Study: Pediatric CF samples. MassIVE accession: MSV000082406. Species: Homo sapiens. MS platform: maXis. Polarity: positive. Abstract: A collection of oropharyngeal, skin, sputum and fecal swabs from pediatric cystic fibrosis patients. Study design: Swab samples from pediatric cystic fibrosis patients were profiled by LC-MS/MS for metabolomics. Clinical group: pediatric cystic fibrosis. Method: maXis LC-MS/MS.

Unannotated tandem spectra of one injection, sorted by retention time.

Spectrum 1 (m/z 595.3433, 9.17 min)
# m/z (Th),INTENSITY
84.0514,1
165.0121,1
199.1288,1
200.1388,1
257.0289,1
258.0226,1
259.0312,3
337.1060,1
421.3549,1
422.2465,1
465.2054,5
466.2059,1
483.2182,2
484.2198,1
493.2760,1
521.2746,1
539.2786,16
540.2814,4
541.2851,1
593.3215,2
593.3868,1
595.3427,100

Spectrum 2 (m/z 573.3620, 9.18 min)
# m/z (Th),INTENSITY
139.0347,4
163.1103,6
165.0158,17
167.0317,8
171.0303,6
183.0284,15
193.0132,5
211.0233,25
212.0216,5
239.0180,21
257.0292,100
261.1085,7
275.0382,5
337.1027,4
371.2333,4
385.1640,4
437.2211,5
571.3298,7
571.3995,5

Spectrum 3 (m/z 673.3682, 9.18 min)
# m/z (Th),INTENSITY
111.1162,3
145.0966,3
184.0755,4
280.9990,4
333.1266,3
363.2104,3
407.2024,65
408.2043,12
409.2097,5
431.1092,3
439.2840,3
488.1653,3
499.2441,3
543.2244,5
561.2424,3
599.2809,4
617.2891,9
618.3129,4
625.4091,3
670.4869,4
670.8636,3
673.3674,100

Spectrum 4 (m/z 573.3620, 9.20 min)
# m/z (Th),INTENSITY
97.1002,6
133.0849,8
139.0403,10
143.0100,6
165.0201,14
167.0344,7
171.0289,71
177.0951,8
183.0281,23
211.0217,17
217.0380,6
227.0916,7
239.0146,7
243.0123,14
257.0279,100
258.0338,24
275.1692,6
299.0794,11
337.0994,14
365.1407,9
425.2725,6
571.3352,6

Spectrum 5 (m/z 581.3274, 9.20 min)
# m/z (Th),INTENSITY
125.0594,6
125.0923,6
165.0902,5
185.1139,9
211.1261,5
234.0737,5
239.1568,5
277.1475,6
279.1026,6
295.2415,5
305.1331,12
377.1205,5
379.2083,13
451.1918,6
452.1934,10
479.2553,22
481.2803,5
507.2529,10
579.3398,8
579.3906,11
579.4250,11
581.3316,100

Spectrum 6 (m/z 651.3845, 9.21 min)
# m/z (Th),INTENSITY
204.1831,8
207.0010,16
232.9859,11
250.9938,5
263.0618,8
268.9985,5
278.9890,100
279.9912,9
289.0435,7
297.0035,21
335.0510,15
337.1024,75
338.1035,13
353.0621,8
409.1157,7
426.3832,5
547.2946,4
648.4870,5
649.3585,4
649.4366,11

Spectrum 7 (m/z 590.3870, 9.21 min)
# m/z (Th),INTENSITY
165.0169,5
167.0370,5
183.0283,9
190.9942,4
209.0080,28
210.0099,5
211.0227,14
237.0023,16
239.0199,9
255.0113,13
257.0284,100
258.0305,10
265.0696,4
537.2635,9

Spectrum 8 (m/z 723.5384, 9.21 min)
# m/z (Th),INTENSITY
115.0780,17
117.0901,55
157.1212,18
158.1245,21
164.0059,15
175.1318,70
184.0725,64
233.1779,30
234.1774,16
291.2179,26
361.2722,45
365.1277,18
447.2898,19
505.3334,36
542.4360,100
543.4394,43
563.3870,32
583.5212,18
621.4203,27
720.5016,16
721.3729,52
721.4489,29

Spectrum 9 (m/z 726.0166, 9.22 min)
# m/z (Th),INTENSITY
115.0742,21
117.0923,56
157.1203,48
175.1323,100
186.1233,36
233.1743,79
291.2187,43
337.1052,19
361.2721,26
363.2890,28
364.2591,34
365.1364,32
425.3146,21
447.2922,40
465.3371,23
505.3473,26
553.4283,17
563.3696,21
583.5035,19
723.3870,37
723.4813,60
724.5160,25

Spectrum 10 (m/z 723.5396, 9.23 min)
# m/z (Th),INTENSITY
115.0769,33
117.0942,48
157.1207,23
175.1326,100
184.0721,31
215.1428,53
233.1739,75
234.1808,20
291.2152,28
349.2554,19
361.2710,42
365.1322,16
389.2490,36
407.2961,32
447.2955,35
465.3447,17
505.3347,20
542.4420,95
543.4431,19
584.5281,18
720.5924,19
721.3801,52

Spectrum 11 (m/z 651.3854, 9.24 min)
# m/z (Th),INTENSITY
81.0335,5
109.0991,6
161.0017,5
177.1153,5
204.9922,10
207.0056,25
232.9776,9
250.9931,9
260.9786,9
269.0070,6
278.9865,100
279.1305,4
279.9859,8
297.0042,21
335.0466,13
337.1036,95
338.1086,20
353.0590,6
355.0687,6
409.1237,7
410.1264,4
420.1899,4

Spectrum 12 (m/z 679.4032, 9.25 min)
# m/z (Th),INTENSITY
93.0718,2
119.0869,3
183.0292,4
217.1193,3
278.2480,3
306.0757,2
309.2744,3
324.0745,3
337.1021,23
338.1040,5
365.1352,50
366.1393,9
367.1415,3
383.2317,3
569.3052,3
623.3398,12
624.3353,2
676.4509,2
677.3478,2
677.4750,4
677.5360,3
679.4033,100

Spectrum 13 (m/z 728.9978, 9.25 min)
# m/z (Th),INTENSITY
117.0903,32
157.1038,25
157.1237,19
175.1338,18
184.0717,66
186.1248,32
215.1486,19
233.1735,35
244.1668,18
365.1319,23
366.1327,19
389.2497,28
390.2541,17
447.2935,21
505.3372,32
563.3779,25
679.4565,15
726.0091,17
726.4754,32
726.5311,27
727.4703,23
728.9974,100

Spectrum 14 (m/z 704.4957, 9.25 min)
# m/z (Th),INTENSITY
99.0821,7
137.1043,9
184.0728,100
233.1716,10
273.2444,8
337.2778,8
339.2860,10
365.1317,32
366.1392,7
377.3213,10
425.1407,12
505.3407,10
522.4517,9
540.4621,54
541.4581,15
542.4387,60
543.4443,17
621.4254,10
687.4808,18
701.4332,13
702.4476,8
702.5233,18

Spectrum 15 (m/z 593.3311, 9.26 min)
# m/z (Th),INTENSITY
109.1002,23
127.1155,18
140.1215,15
154.0957,14
199.1318,27
200.1386,15
211.0201,20
257.0311,100
257.0640,22
258.0338,34
275.0544,16
277.1757,21
335.1865,14
465.1996,14
466.3024,14
481.2280,15
483.2234,16
537.2632,23
539.2809,16
590.3852,16
591.4198,35
593.3315,83

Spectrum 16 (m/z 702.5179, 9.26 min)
# m/z (Th),INTENSITY
117.0934,16
157.1204,8
175.1369,9
184.0742,100
185.0748,11
233.1755,13
337.1003,19
337.2677,17
338.1157,9
338.2750,12
339.2896,21
340.2913,8
351.0735,11
369.0845,9
426.1471,14
540.4606,80
541.4622,18
542.4365,47
543.4479,9
563.4053,8
679.4651,8
687.4856,14

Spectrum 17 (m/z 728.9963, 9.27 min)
# m/z (Th),INTENSITY
117.0920,29
157.1213,25
175.1320,28
184.0730,40
186.1237,19
233.1731,50
234.1820,11
244.1649,10
273.1843,15
291.2179,23
331.2249,13
339.2899,14
365.1375,18
389.2484,26
447.2907,42
505.3336,18
563.3733,24
621.4301,17
679.4630,15
726.0121,14
726.5087,23
728.9962,100

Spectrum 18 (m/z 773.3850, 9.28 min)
# m/z (Th),INTENSITY
121.1003,4
184.0727,100
192.1084,4
211.1275,4
259.0346,6
337.0979,8
343.3006,5
474.9843,4
769.4991,9
770.5260,8
771.5026,11
773.3779,45

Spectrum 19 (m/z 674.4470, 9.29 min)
# m/z (Th),INTENSITY
205.0827,16
249.0667,14
277.0790,13
295.0789,11
305.0612,100
306.0585,14
311.2520,12
323.0761,65
324.0743,24
379.1378,58
380.1452,13
407.2047,32
429.2337,18
435.1993,42
436.2038,15
453.2073,22
479.2580,17
509.2726,12
543.2206,11
617.3083,20
671.4467,11
672.4703,11

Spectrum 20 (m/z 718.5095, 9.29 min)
# m/z (Th),INTENSITY
154.0856,17
172.0946,12
175.1314,30
184.0733,100
197.1190,12
321.1315,16
337.1000,15
379.2796,11
389.2521,17
447.2841,14
505.3391,19
538.4405,23
540.4724,10
556.4513,56
557.4565,24
575.4979,22
576.5150,11
577.5292,16
578.5439,10
701.4871,17
716.4874,12
718.5074,21

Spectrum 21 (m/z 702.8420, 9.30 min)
# m/z (Th),INTENSITY
157.1228,17
175.1330,13
184.0728,100
185.0714,12
215.1595,8
233.1717,18
252.1942,6
273.1847,7
291.2104,7
337.2723,25
339.2851,19
364.2572,9
369.0796,7
407.3026,6
425.1399,8
507.3530,6
540.4628,55
541.4594,15
542.4495,11
543.4440,9
679.4550,7
688.4978,7

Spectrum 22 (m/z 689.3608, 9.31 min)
# m/z (Th),INTENSITY
157.1157,7
175.1282,10
184.0710,25
193.1233,6
197.0072,19
233.0347,10
289.0966,7
338.1143,7
338.2690,7
395.2051,7
423.2044,11
479.2603,44
480.2620,12
497.2728,33
633.2925,11
634.2994,8
635.2910,8
663.3892,7
685.4827,7
687.4244,22
687.4946,18
689.3600,100

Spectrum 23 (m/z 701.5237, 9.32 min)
# m/z (Th),INTENSITY
99.0818,14
117.0914,18
133.0909,17
175.1333,32
184.0714,92
185.0733,13
186.1252,13
233.1738,16
337.1046,12
339.2914,35
349.2606,14
364.2615,17
407.3013,19
540.4608,100
541.4579,34
561.5222,32
563.3916,12
621.4292,12
679.4561,14
687.4719,12
698.5257,15
699.4567,24

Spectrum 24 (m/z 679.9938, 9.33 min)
# m/z (Th),INTENSITY
87.0438,11
111.0816,7
176.1352,8
203.1304,23
227.1588,7
253.1824,8
271.0920,10
289.0856,6
319.2042,9
327.2010,9
333.2178,7
337.1007,43
338.1097,9
365.1331,100
366.1415,17
401.2229,10
451.2045,7
662.6189,9
677.3614,18
677.4308,15
677.5333,8
678.3813,8

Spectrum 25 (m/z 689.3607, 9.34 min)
# m/z (Th),INTENSITY
169.0167,9
184.0752,27
197.0780,5
217.0550,5
225.0751,10
251.1216,5
294.2875,5
320.1249,5
337.1100,5
423.1905,6
441.2052,5
461.2024,5
479.2584,31
480.2369,7
497.2657,30
498.2827,11
545.3099,11
633.3015,15
634.3029,6
687.4292,13
687.4927,19
689.3635,100

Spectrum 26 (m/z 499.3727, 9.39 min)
# m/z (Th),INTENSITY
87.0331,3
107.0880,5
145.0220,3
152.0826,4
183.0990,4
191.1068,5
194.0916,4
198.2221,4
199.0907,3
209.1209,10
227.1212,3
231.1374,4
249.1515,4
257.0285,4
294.1794,4
345.2363,4
365.1457,4
459.3202,17
483.3425,4
496.3714,4
497.3637,9
499.3776,100

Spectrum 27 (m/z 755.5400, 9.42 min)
# m/z (Th),INTENSITY
99.0794,12
175.1332,16
184.0726,100
215.1446,10
233.1720,13
244.1614,9
291.2205,10
361.2653,10
388.2857,9
425.3150,10
483.3464,11
560.4994,37
561.5062,27
563.3730,20
577.5040,10
578.5132,10
594.5126,9
722.5670,10
744.0648,10
753.5146,16
753.5604,12
755.5352,28

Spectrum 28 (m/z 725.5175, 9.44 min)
# m/z (Th),INTENSITY
101.0997,15
115.0769,28
116.0813,11
133.0845,10
164.9205,27
184.0762,13
193.1219,11
233.1749,28
243.1582,20
309.1624,10
337.2675,12
339.2913,11
361.2716,76
362.2782,11
363.2861,27
364.2603,47
387.2371,10
583.5143,13
585.4068,19
621.3361,16
723.3947,100
723.4738,51

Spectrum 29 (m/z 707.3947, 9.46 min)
# m/z (Th),INTENSITY
124.1147,9
184.0730,100
185.0740,10
189.1199,9
209.8046,8
215.1673,9
253.1037,7
327.1741,7
361.1608,22
365.1344,22
366.1384,13
425.3393,7
476.2422,19
582.3992,8
647.4247,8
651.3398,10
703.4936,14
704.4293,8
704.4937,13
705.3757,87
705.4446,30
707.3952,69

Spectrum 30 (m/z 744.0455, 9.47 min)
# m/z (Th),INTENSITY
108.0887,15
117.0931,21
157.1240,14
177.1124,18
184.0720,100
184.1117,12
195.1524,12
233.1806,12
291.2145,12
311.2890,12
371.2333,12
398.2057,12
465.3387,14
601.5081,25
602.5151,11
603.5298,23
605.5518,27
670.4410,19
684.4998,18
740.4850,12
740.5469,17
742.5008,16

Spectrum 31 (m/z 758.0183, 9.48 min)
# m/z (Th),INTENSITY
117.0888,6
157.1205,5
175.1291,6
184.0736,100
260.2407,6
331.2088,5
389.2521,6
447.2900,7
505.3371,7
563.3747,6
621.4185,5
679.4641,5
737.4973,4
755.5419,6
758.0174,39

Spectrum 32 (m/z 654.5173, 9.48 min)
# m/z (Th),INTENSITY
109.1025,8
121.1019,6
125.1295,5
147.1190,6
203.1810,5
225.1493,6
227.1214,6
241.1687,5
247.0742,6
261.0756,5
311.2932,100
312.2963,23
325.2560,5
337.1050,13
338.1109,6
383.1948,5
465.2989,6
477.2759,5
585.4029,12
585.4340,7
586.4152,7
630.3964,6

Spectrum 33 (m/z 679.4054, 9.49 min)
# m/z (Th),INTENSITY
109.0631,13
163.1230,9
198.0601,8
216.1176,10
251.1273,9
296.2573,8
297.0890,8
321.0562,31
337.1031,49
365.1344,98
366.1407,29
367.0765,14
373.2681,11
377.1221,13
463.3434,8
547.3234,8
621.3193,12
623.3397,15
624.3348,10
677.3861,37
677.4648,22
679.4119,100

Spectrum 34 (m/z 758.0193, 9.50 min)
# m/z (Th),INTENSITY
117.0934,13
175.1300,13
184.0726,100
185.0768,15
186.1229,14
215.1437,20
233.1720,17
244.1673,17
251.1828,11
273.1855,11
291.2133,15
389.2473,29
505.3321,15
560.5048,10
563.3745,18
621.4220,19
722.5468,18
723.5568,11
737.5040,10
755.0330,15
755.5546,43
758.0178,93

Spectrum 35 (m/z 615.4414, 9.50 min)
# m/z (Th),INTENSITY
105.0674,4
121.1020,3
145.0644,4
147.1226,5
184.8934,4
204.0927,3
225.8779,3
245.1378,5
259.2346,4
270.1907,4
279.1170,4
285.2121,3
313.2977,6
342.2005,4
345.1955,4
369.2739,5
392.2495,3
410.3458,4
425.3384,4
457.3086,3
613.4576,19
615.4454,100

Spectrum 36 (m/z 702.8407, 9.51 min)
# m/z (Th),INTENSITY
117.0905,19
157.1242,33
175.1346,34
184.0728,100
233.1757,26
273.1837,16
311.0034,14
311.2879,18
321.0632,24
337.2795,11
338.2747,16
339.2836,36
364.2545,35
367.0683,17
377.1241,15
423.1291,25
424.1322,20
447.2934,32
479.1856,26
553.2651,13
563.3698,12
680.4684,15

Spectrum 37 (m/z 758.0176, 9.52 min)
# m/z (Th),INTENSITY
157.1219,10
175.1343,15
184.0724,100
185.0755,9
186.1222,25
215.1460,10
233.1727,21
234.1772,8
251.1849,13
389.2531,14
390.2513,8
447.3026,22
505.3312,27
560.5033,20
563.3735,15
621.4186,12
679.4579,15
723.5758,7
737.5045,8
755.5518,16
756.0410,13
758.0187,69

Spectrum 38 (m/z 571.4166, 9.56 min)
# m/z (Th),INTENSITY
107.0688,10
123.0808,6
137.0570,8
146.0957,7
167.1073,5
179.1094,13
225.0703,9
253.0640,9
287.1559,6
365.1425,7
366.1431,6
369.3339,6
406.2997,6
425.3267,8
511.3726,6
568.3514,5
569.4306,15
571.4169,100

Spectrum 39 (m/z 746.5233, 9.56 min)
# m/z (Th),INTENSITY
117.0867,11
161.1096,10
184.0709,100
186.1263,21
227.1248,11
245.1903,12
291.2135,19
365.1473,11
367.0595,10
385.2760,10
453.2565,12
471.2541,11
505.3348,15
602.5134,13
603.5379,18
604.5393,22
605.5422,17
606.5787,10
614.4398,10
703.4643,13
743.5518,16
744.5709,20

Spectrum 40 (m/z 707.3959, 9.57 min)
# m/z (Th),INTENSITY
184.0719,5
249.0018,1
295.0026,2
296.0101,1
313.0261,1
314.0193,1
333.0377,1
365.1310,6
366.1364,1
389.2445,1
427.1450,1
447.2962,1
505.2728,2
533.2766,1
577.2623,5
578.2576,1
651.3334,14
652.3344,6
705.3871,3
705.4700,2
705.5200,1
707.3970,100

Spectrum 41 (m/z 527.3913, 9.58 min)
# m/z (Th),INTENSITY
95.0834,6
97.0667,7
107.0847,8
109.0967,7
120.0009,7
125.0958,12
133.1024,9
141.1300,6
149.1378,10
171.1201,5
175.1121,5
185.8882,8
193.0528,9
195.1416,8
261.1253,10
311.2887,9
369.3017,6
403.2879,6
469.3578,6
525.3392,5
525.4127,10
527.3917,100

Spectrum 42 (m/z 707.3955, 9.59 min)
# m/z (Th),INTENSITY
113.0617,2
117.0935,3
184.0713,16
233.1737,3
288.0328,3
295.0030,5
297.0119,2
298.0190,2
315.0248,6
316.0215,3
333.0320,5
365.1404,8
366.1325,3
505.3336,3
521.1917,2
539.2803,3
577.2639,4
651.3364,16
652.3448,5
705.3736,6
705.4792,5
707.3940,100

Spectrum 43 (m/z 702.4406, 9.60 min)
# m/z (Th),INTENSITY
117.0922,6
184.0715,11
223.0208,22
233.1729,6
234.9812,5
237.0014,5
249.0015,17
251.0174,7
267.0148,17
295.0086,100
296.0162,7
313.0201,65
315.0226,6
333.0442,6
338.2675,6
340.2882,5
351.0612,7
369.0790,16
379.1324,6
425.1464,17
622.4185,6
679.4626,6

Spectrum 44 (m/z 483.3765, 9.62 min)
# m/z (Th),INTENSITY
88.1104,5
95.0864,7
124.0726,5
131.0876,7
153.1145,4
163.0862,6
167.0601,10
278.1862,5
294.1544,5
325.2567,4
347.2462,7
349.2671,4
365.1638,4
396.3045,4
447.3177,4
478.5242,5
481.2855,4
481.3740,11
483.3783,100

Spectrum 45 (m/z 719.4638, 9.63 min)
# m/z (Th),INTENSITY
135.1172,16
184.0698,40
236.9988,44
239.0219,19
264.9966,30
283.0091,21
293.0652,35
311.0197,17
311.0772,28
321.0566,20
333.0343,58
337.1056,33
339.0720,22
367.1367,39
389.0971,20
445.1685,18
469.2126,19
577.5070,16
667.3247,16
717.4672,18
717.5228,24
719.4663,100

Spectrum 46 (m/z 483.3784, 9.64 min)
# m/z (Th),INTENSITY
81.0648,3
99.1160,3
109.0959,2
117.0691,2
119.0902,3
135.0788,3
159.1100,2
184.8900,2
185.1327,2
218.1570,2
221.0414,2
324.1933,2
325.2408,2
353.2644,2
405.9511,2
441.3417,2
480.3545,3
481.3621,2
483.3764,100

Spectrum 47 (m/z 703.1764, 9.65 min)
# m/z (Th),INTENSITY
184.0729,19
233.1777,13
248.9993,14
295.0077,56
313.0182,100
314.0216,16
315.0314,16
369.0793,99
370.0864,20
371.0969,19
379.1363,15
425.1433,79
426.1464,34
427.1552,14
453.2173,13
481.2038,58
482.2089,20
509.2702,22
537.2684,23
555.2755,18
611.3381,21
701.4391,13

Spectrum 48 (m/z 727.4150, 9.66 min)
# m/z (Th),INTENSITY
137.1345,6
161.0088,6
295.0099,12
333.0365,6
337.2661,5
339.2909,9
361.2897,6
369.0871,9
461.2561,5
533.3043,7
544.4982,8
615.2958,6
663.4786,9
667.3116,6
668.4910,7
671.3486,19
672.3747,6
723.3859,8
724.3972,34
725.4077,11
725.5727,11
727.4149,100

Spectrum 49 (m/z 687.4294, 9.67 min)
# m/z (Th),INTENSITY
211.0282,7
223.0236,18
225.0361,12
227.1297,10
229.0336,7
241.0376,7
251.0149,12
267.0109,10
267.0881,8
269.0346,13
283.0114,7
295.0036,16
297.0219,100
298.0221,10
301.0201,8
313.0171,24
315.0337,49
316.0365,11
371.0932,13
415.2265,10
685.4701,10
687.4310,13

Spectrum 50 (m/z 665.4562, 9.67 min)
# m/z (Th),INTENSITY
111.1186,6
151.0945,6
163.1497,4
179.1212,4
183.0990,4
207.0963,4
215.1523,5
227.0541,4
246.2366,4
267.1212,5
325.1945,5
351.2136,4
365.1424,4
387.2310,7
393.2041,5
409.2180,18
477.3491,6
483.3637,4
505.3491,9
663.4099,30
663.4712,11
665.4609,100

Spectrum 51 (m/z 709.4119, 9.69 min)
# m/z (Th),INTENSITY
365.1367,2
579.2770,3
597.2927,2
651.3394,5
652.3384,2
653.3526,9
654.3510,3
707.3962,36
709.4124,100

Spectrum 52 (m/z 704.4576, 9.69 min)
# m/z (Th),INTENSITY
184.0734,9
207.0292,5
223.0214,6
225.0379,17
249.0022,7
251.0171,9
267.0121,14
269.0236,6
295.0084,25
296.0088,5
297.0237,100
298.0245,6
313.0188,17
315.0339,91
316.0387,10
323.0729,5
333.0426,6
369.0802,9
371.0969,20
427.1576,11
483.2253,8
651.3359,9

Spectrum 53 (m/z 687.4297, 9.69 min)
# m/z (Th),INTENSITY
179.0371,5
223.0179,5
225.0386,25
227.1295,8
241.0368,6
249.0005,9
251.0179,19
267.0055,8
269.0294,13
295.0067,14
296.0063,5
297.0244,100
298.0288,12
301.0186,5
313.0142,9
315.0330,72
316.0350,7
357.0954,7
371.0998,7
622.4772,5
685.5585,6
687.4316,11

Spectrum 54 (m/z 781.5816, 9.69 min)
# m/z (Th),INTENSITY
115.0767,43
117.0938,53
157.1270,19
175.1309,100
184.0738,45
233.1732,94
234.1768,18
242.1885,24
244.1637,25
273.1852,33
291.2184,70
367.2767,26
389.2460,29
407.3043,34
483.3641,24
500.3752,22
505.3275,18
523.3893,33
766.6198,19
779.4619,81
779.5527,23
781.5720,51

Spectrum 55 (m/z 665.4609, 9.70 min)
# m/z (Th),INTENSITY
109.0769,7
145.0995,6
167.1422,9
195.1148,6
211.0925,10
267.1263,8
299.2257,6
315.2841,8
325.1962,6
351.2243,6
357.2559,9
365.1411,11
409.2181,24
477.3675,11
599.4268,61
600.4136,8
600.4620,7
608.3505,7
661.3861,6
663.4131,34
663.4830,32
665.4579,100

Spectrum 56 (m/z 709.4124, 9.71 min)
# m/z (Th),INTENSITY
297.0224,2
315.0351,1
337.1012,3
365.1302,2
577.2576,2
579.2751,4
607.3451,2
635.3369,1
651.3361,3
653.3506,9
654.3553,3
707.3966,33
709.4116,100

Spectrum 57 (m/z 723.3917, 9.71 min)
# m/z (Th),INTENSITY
184.0719,1
333.0362,1
337.1070,4
361.2659,2
413.2657,2
424.1987,1
425.2049,1
499.1584,1
521.2760,1
593.2525,1
593.3313,1
599.4227,1
600.4208,1
611.2654,5
612.2651,2
665.3608,1
667.3315,14
668.3378,6
669.3257,2
721.4157,5
721.5118,1
723.3924,100

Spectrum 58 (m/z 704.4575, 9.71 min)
# m/z (Th),INTENSITY
175.1317,7
184.0749,9
207.0303,5
223.0258,5
225.0398,24
249.0011,13
251.0211,4
267.0122,7
269.0278,5
295.0084,20
297.0242,100
298.0290,9
313.0188,17
315.0339,100
316.0396,14
333.0384,7
337.1024,15
365.1414,5
371.0966,26
393.2919,5
427.1601,16
651.3306,9

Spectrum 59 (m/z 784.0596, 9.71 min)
# m/z (Th),INTENSITY
115.0748,31
117.0889,56
157.1234,34
175.1331,100
184.0751,68
186.1242,53
215.1432,26
233.1764,89
244.1611,25
273.1839,27
291.2140,25
349.2573,27
389.2515,29
393.2964,99
394.3018,27
413.2668,65
447.2966,43
505.3322,48
563.3749,27
781.5521,26
781.5838,31
784.0485,43

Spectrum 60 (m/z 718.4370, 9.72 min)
# m/z (Th),INTENSITY
184.0734,7
237.0043,20
239.0927,30
264.9968,8
267.0872,11
283.0074,10
293.0667,10
295.1542,17
311.0746,13
323.1472,50
325.1967,8
349.1301,9
367.1389,31
395.2060,7
397.2241,18
423.1996,100
424.2038,21
497.2734,19
525.2685,13
526.2672,9
667.3339,9
715.5272,10
